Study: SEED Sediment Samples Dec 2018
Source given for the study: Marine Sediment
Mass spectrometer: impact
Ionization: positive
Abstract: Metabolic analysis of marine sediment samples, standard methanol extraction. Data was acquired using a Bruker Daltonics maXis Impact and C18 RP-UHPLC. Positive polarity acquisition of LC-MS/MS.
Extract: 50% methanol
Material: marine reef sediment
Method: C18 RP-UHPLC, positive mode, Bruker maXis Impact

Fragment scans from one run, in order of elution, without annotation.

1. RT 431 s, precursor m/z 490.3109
89.0575 2
105.0687 2
133.0856 3
166.0890 2
226.9506 2
227.1987 1
265.0821 2
266.0806 2
333.1835 2
487.3242 15
488.3290 8
490.3105 100

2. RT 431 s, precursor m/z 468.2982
89.0588 1
133.0851 2
161.1325 1
177.1090 1
227.2016 2
333.1861 1
465.2853 2
466.2928 1
468.2972 100

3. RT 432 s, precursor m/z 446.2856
105.0706 4
133.0849 3
443.2982 12
444.3380 4
446.2852 100

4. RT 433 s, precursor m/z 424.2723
90.9767 5
367.2603 4
424.2712 100

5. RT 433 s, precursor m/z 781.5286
303.2339 1
307.2625 1
738.0993 1
738.4354 1
738.7704 1
781.5282 100

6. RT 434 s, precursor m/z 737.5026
133.0836 1
303.2303 1
694.0793 1
694.4080 1
737.5030 100

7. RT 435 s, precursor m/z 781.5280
79.0077 5
226.9513 4
303.2287 6
307.2604 8
649.4502 13
650.4638 6
738.1005 20
738.4355 20
738.7731 13
739.1053 6
778.4807 5
779.4750 9
779.9688 10
781.5276 100

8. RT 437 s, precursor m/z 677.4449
89.0576 2
109.1014 2
177.1120 3
200.9506 3
216.9175 3
307.2613 6
612.3766 3
635.3875 2
636.3787 2
653.3945 3
654.0480 2
674.4035 2
675.4010 4
677.4417 100

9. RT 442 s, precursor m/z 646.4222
200.9451 13
343.2203 18
643.3986 61
644.0038 19
644.3909 14
646.4158 100

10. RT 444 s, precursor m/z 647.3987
95.0850 1
133.0844 1
227.1994 1
307.2636 2
447.2175 1
625.3702 5
625.7067 6
626.0393 6
626.3704 2
626.7142 1
644.4079 2
644.8663 1
645.4175 46
647.3984 100

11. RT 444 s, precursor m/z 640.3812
105.0318 5
128.9507 3
133.0849 4
154.1594 3
227.1973 18
307.2671 5
309.2799 3
349.2007 3
363.1978 9
449.2306 3
579.8717 2
596.0165 3
638.3876 3
640.3801 100

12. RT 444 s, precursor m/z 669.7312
89.0569 2
158.9618 3
200.9534 4
226.9501 2
227.2018 2
283.2653 2
305.1574 3
307.2627 6
625.3677 8
625.7039 6
626.0372 6
626.3693 3
667.3948 3
669.7317 100

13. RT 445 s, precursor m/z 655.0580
89.0586 2
133.0850 2
227.1982 3
307.2617 5
569.3196 2
610.6931 7
611.0252 6
611.3585 2
611.6981 2
613.3452 2
640.0469 2
652.4194 3
653.3943 3
655.0543 100

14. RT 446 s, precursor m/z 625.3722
307.2613 2
351.9608 1
393.9699 3
413.9752 2
415.9709 2
455.9879 2
475.9949 3
477.9890 5
540.0068 12
541.0079 2
558.0177 5
622.0290 100
623.0321 25
625.3707 28

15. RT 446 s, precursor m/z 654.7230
200.9544 1
307.2634 6
308.2630 2
525.2793 1
610.6937 9
611.0270 9
611.3614 4
611.7026 4
613.3282 1
621.3811 1
624.3741 3
624.8750 2
651.4006 2
654.7221 100

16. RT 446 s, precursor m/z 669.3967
137.1295 2
158.9613 1
200.9520 3
307.2625 4
308.2614 2
625.3690 16
625.7057 14
626.0349 9
626.3737 3
626.7050 2
636.8902 1
655.0574 2
667.4073 1
669.3975 100

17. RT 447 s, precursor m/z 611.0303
89.0578 2
95.0855 2
177.1133 2
200.9509 3
307.2634 8
566.6697 4
567.0034 4
577.3531 2
577.8544 2
596.0338 1
607.8820 3
608.3923 2
609.3555 2
611.0291 100

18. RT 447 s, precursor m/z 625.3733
393.9712 2
413.9803 2
415.9731 2
455.9881 3
475.9958 3
477.9886 5
540.0071 12
541.0092 3
558.0161 3
581.3420 3
581.6787 2
622.0299 100
623.0328 24
625.3710 46

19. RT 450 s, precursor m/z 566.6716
89.0606 3
133.0844 2
158.9620 1
177.1120 2
226.9522 2
307.2623 4
481.2625 2
493.2635 2
525.2911 1
536.3270 4
563.3588 5
563.8666 3
564.3643 3
566.6700 100

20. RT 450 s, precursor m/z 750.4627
89.0604 1
133.0856 2
177.1126 1
307.2649 7
308.2707 1
684.4174 1
747.4875 1
748.4830 1
750.4608 100

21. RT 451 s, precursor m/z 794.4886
89.0604 1
133.0843 1
177.1128 1
307.2647 5
308.2679 2
728.4462 4
728.9488 4
729.4502 1
791.9883 1
794.4871 100

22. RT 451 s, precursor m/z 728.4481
89.0606 1
95.0860 1
133.0862 2
307.2654 6
308.2693 1
309.2797 1
662.4103 1
662.9116 1
725.1048 1
725.4374 1
728.4468 100

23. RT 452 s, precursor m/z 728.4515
89.0598 1
133.0871 2
177.1131 1
307.2660 5
308.2699 1
662.4061 1
662.9116 1
709.4378 1
725.4457 1
725.9401 1
728.4508 100

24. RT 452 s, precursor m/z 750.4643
89.0606 1
133.0862 1
177.1134 1
307.2677 4
308.2678 1
684.4222 2
684.9232 2
750.4637 100

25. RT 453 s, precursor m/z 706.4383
89.0593 1
133.0869 2
158.9642 1
177.1160 1
307.2664 5
308.2694 1
640.3890 1
706.4368 100

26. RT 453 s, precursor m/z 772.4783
89.0608 1
123.1180 1
133.0894 2
177.1136 2
226.9530 1
255.2351 7
256.2376 1
307.2673 4
308.2720 1
706.4348 6
706.9385 6
707.4448 2
769.5160 1
772.4774 100

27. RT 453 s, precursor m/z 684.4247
89.0602 1
95.0877 1
133.0864 1
177.1165 1
216.9267 1
307.2655 6
308.2676 1
681.4222 1
684.4238 100

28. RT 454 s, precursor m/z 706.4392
89.0603 1
133.0870 2
177.1134 1
307.2655 4
308.2734 1
309.2805 1
507.2806 1
640.4032 1
640.9028 1
703.4260 1
706.4391 100

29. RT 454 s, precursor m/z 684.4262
89.0625 1
133.0873 1
216.9264 1
226.9555 1
255.2337 3
307.2667 5
308.2705 1
507.2776 1
618.3801 1
618.8775 1
648.3994 1
648.8963 1
681.4083 1
684.4251 100

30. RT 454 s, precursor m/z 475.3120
80.9497 2
473.3448 3
475.3114 100

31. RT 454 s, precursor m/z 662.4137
89.0598 1
95.0863 1
133.0879 1
177.1142 1
216.9246 1
307.2682 5
308.2686 1
596.3766 1
626.8850 1
640.3922 1
659.4180 1
662.4119 100

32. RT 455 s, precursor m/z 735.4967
305.2516 1
507.2799 1
706.4401 2
706.9354 1
732.5043 1
735.4970 100

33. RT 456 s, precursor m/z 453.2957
128.9543 2
453.2939 100

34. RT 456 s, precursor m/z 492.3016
90.9771 2
133.0971 2
218.9246 2
265.0847 2
287.1492 3
389.1948 4
463.2646 2
479.2441 2
489.3193 3
492.3009 100

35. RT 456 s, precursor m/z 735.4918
109.1021 3
133.0839 2
200.9527 4
216.9232 2
226.9512 3
262.9229 2
305.2503 9
307.2659 3
706.4335 10
706.9322 4
732.4963 3
733.4651 2
733.9585 3
735.4903 100

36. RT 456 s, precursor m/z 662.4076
90.9789 2
200.9584 1
226.9511 2
283.2655 2
307.2742 2
596.8688 3
625.3904 1
626.3806 2
626.8773 2
659.4383 9
659.7326 2
660.0699 2
660.4340 4
662.4073 100

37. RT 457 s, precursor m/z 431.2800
90.9765 10
158.9631 35
226.9487 7
311.2947 7
431.2791 100

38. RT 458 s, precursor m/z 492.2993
90.9747 3
255.2317 17
265.0850 4
281.2481 4
305.2458 3
489.3183 5
489.3581 3
492.2990 100

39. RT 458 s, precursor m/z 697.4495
226.9521 2
257.2265 3
259.1138 1
307.2632 4
329.2506 4
419.2321 2
491.2475 2
628.3786 1
662.4033 9
662.9067 7
663.3930 2
694.4235 3
695.4332 2
697.4502 100

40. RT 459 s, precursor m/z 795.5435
200.9523 1
226.9483 1
283.2593 1
728.4442 2
728.9450 1
760.4717 1
795.5449 100

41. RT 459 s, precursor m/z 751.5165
750.4540 2
750.9537 2
751.5180 100

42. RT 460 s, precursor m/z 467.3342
140.9054 1
207.0342 1
225.0438 1
225.0632 2
255.2325 2
281.0500 1
283.0471 2
301.0548 2
465.2292 1
467.3334 100

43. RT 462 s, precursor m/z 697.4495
133.0891 1
177.1097 1
226.9510 1
264.9279 1
281.2451 1
283.2620 2
491.2452 1
655.3991 1
656.0644 1
694.4287 17
694.9301 10
695.4334 6
695.9317 2
697.4495 100

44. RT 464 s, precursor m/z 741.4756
133.0846 1
158.9622 1
200.9515 1
281.2484 2
283.2667 1
284.2679 1
307.2623 1
672.4182 1
713.4398 3
738.4561 39
738.9572 32
739.4595 14
739.9622 7
741.4769 100

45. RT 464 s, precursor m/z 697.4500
226.9496 2
281.2466 4
282.2500 1
283.2639 4
284.2695 1
307.2625 2
626.0389 1
655.3890 2
655.7220 1
694.4276 31
694.9313 23
695.4343 11
695.9355 3
697.4496 100

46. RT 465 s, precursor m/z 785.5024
158.9632 1
226.9510 1
309.2782 2
713.9427 3
714.4388 3
716.4402 3
716.9384 2
751.9609 2
757.4529 1
782.4783 10
782.9836 9
783.4839 5
783.9792 2
785.5021 100

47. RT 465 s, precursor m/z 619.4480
331.9599 1
393.9752 1
413.9796 1
415.9797 1
455.9922 1
476.0018 1
477.9965 2
540.0125 4
558.0251 1
596.6995 1
597.0311 1
619.4481 100

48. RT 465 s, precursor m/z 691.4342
226.9532 1
305.2512 1
307.2672 3
626.0505 1
670.4173 1
691.4337 100

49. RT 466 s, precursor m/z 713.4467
140.0687 1
281.2519 2
283.2622 2
307.2638 3
519.2746 1
520.2706 1
647.4073 11
647.9022 8
648.4135 3
648.9079 2
669.9107 1
710.4267 1
711.4532 3
713.4455 100

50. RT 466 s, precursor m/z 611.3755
103.0742 2
128.9511 2
133.0873 3
147.1019 4
158.9646 3
177.1096 3
200.9540 9
309.2878 7
319.1769 3
567.3457 4
567.6798 5
581.3644 2
609.4037 100
611.3746 79

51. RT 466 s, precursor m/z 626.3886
89.0594 6
133.0872 8
158.9651 5
283.2654 6
307.2663 25
308.2720 4
309.2790 5
541.0155 15
582.0231 12
582.3571 8
623.0410 72
624.0400 16
624.3856 5
626.3936 100

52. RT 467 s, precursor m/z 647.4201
307.2737 2
647.4195 100

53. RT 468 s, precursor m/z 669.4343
81.0713 1
200.9602 2
216.9259 1
264.9344 1
307.2736 2
529.3112 1
603.3906 12
603.8945 10
604.3915 3
605.4070 1
625.4059 1
666.4259 1
667.4504 1
669.4330 100

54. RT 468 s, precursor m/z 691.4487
133.0905 4
216.9292 5
226.9576 10
625.4056 100
625.8386 2
625.9087 67
626.4105 25
626.9110 4
627.4094 3
628.4094 2
647.9203 2
688.4490 3
689.4480 3
691.4476 32

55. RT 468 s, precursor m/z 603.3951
307.2740 2
603.3947 100

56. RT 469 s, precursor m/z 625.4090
289.9553 1
307.2766 1
351.9708 1
393.9883 1
413.9973 1
456.0039 1
476.0131 1
478.0089 2
540.0287 5
541.0338 1
558.0424 2
622.0532 47
623.0554 13
625.4085 100

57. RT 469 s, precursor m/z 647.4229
133.0914 1
216.9311 1
307.2766 3
309.2838 1
559.8666 1
581.3806 52
581.8814 44
582.0499 2
582.3817 13
582.8861 2
603.3872 2
615.3856 1
645.9165 1
647.4225 100

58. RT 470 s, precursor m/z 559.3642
307.2734 2
559.3637 100

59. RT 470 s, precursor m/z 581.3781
307.2729 1
581.3776 100

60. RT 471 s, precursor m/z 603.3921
200.9610 1
307.2754 1
537.3500 39
537.8535 21
538.3513 7
538.8538 3
559.3660 1
559.8663 1
600.3701 1
603.3919 100

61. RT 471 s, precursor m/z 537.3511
307.2725 2
537.3496 100

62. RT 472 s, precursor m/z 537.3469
307.2714 2
537.3463 100

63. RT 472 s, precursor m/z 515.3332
89.0616 1
133.0888 1
307.2710 2
515.3322 100

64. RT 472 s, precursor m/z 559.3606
90.9790 1
226.9533 1
307.2699 2
493.3168 3
493.8230 2
559.3602 100

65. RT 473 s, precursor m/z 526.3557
81.0714 11
89.0620 4
95.0883 9
107.0872 4
133.0879 11
307.2709 31
308.2710 9
437.2491 9
481.2712 5
493.3183 100
493.8220 43
494.3225 21
494.8263 5
517.3088 4

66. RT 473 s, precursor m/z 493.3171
81.0718 1
89.0609 1
95.0873 1
109.1019 1
307.2678 2
493.3161 100

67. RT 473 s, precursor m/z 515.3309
95.0886 1
307.2705 1
515.3298 100

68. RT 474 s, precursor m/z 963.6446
307.2711 1
963.6441 100

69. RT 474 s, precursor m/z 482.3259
81.0711 36
89.0604 23
93.0724 21
95.0858 42
109.1034 34
121.1028 20
123.1184 23
133.1003 24
263.2419 17
307.2686 100
309.2827 16
393.2185 23
437.2469 29
449.2901 20

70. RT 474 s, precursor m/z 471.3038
81.0714 1
89.0627 1
93.0705 1
95.0855 2
109.1019 1
121.1022 1
133.0880 2
177.1161 1
307.2727 5
308.2714 1
419.2313 1
468.2950 2
468.8004 1
471.3022 100

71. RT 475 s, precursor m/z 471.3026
81.0703 2
95.0860 2
107.0877 1
109.1015 1
133.0875 1
171.0673 1
199.0973 1
200.1013 1
227.1110 1
307.2661 4
308.2732 1
331.1776 1
468.7894 1
471.3015 100

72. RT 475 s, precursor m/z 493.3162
109.0668 1
245.2320 1
308.2685 1
491.3289 1
493.3156 100

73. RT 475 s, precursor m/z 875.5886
875.5891 100

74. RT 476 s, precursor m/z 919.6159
919.6155 100

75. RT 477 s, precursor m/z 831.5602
831.5606 100

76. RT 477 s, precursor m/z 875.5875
875.5870 100

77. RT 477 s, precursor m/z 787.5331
787.5335 100

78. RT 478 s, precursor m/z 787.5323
787.5323 100

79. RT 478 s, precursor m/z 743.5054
743.5051 100

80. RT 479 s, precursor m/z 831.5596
226.9527 1
699.4768 1
829.5474 1
831.5586 100

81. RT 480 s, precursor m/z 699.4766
699.4765 100

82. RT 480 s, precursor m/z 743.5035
743.5036 100

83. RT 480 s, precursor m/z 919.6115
919.6116 100

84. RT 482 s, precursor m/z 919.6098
90.9775 1
158.9652 1
200.9528 1
226.9529 1
307.2676 2
787.5312 8
788.5266 3
831.5430 1
886.5722 1
896.5602 1
917.6068 1
919.6111 100

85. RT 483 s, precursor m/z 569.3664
283.2663 1
567.3950 100
569.3671 31

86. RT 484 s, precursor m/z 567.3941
283.2676 1
287.1490 1
567.3948 100

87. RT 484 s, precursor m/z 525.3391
283.2670 6
284.2704 1
523.3675 100
525.3386 86

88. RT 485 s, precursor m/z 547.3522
226.9517 1
283.2661 4
284.2725 1
307.2642 1
479.3340 1
547.3517 100

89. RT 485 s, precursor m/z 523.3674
243.1222 1
283.2662 9
284.2717 2
523.3679 100

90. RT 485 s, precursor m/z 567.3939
128.9540 2
158.9666 5
200.9579 2
226.9545 6
503.3224 8
503.8305 2
504.3295 3
565.3433 2
565.3921 1
567.3940 100

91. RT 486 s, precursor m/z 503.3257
283.2669 5
284.2691 1
503.3248 100
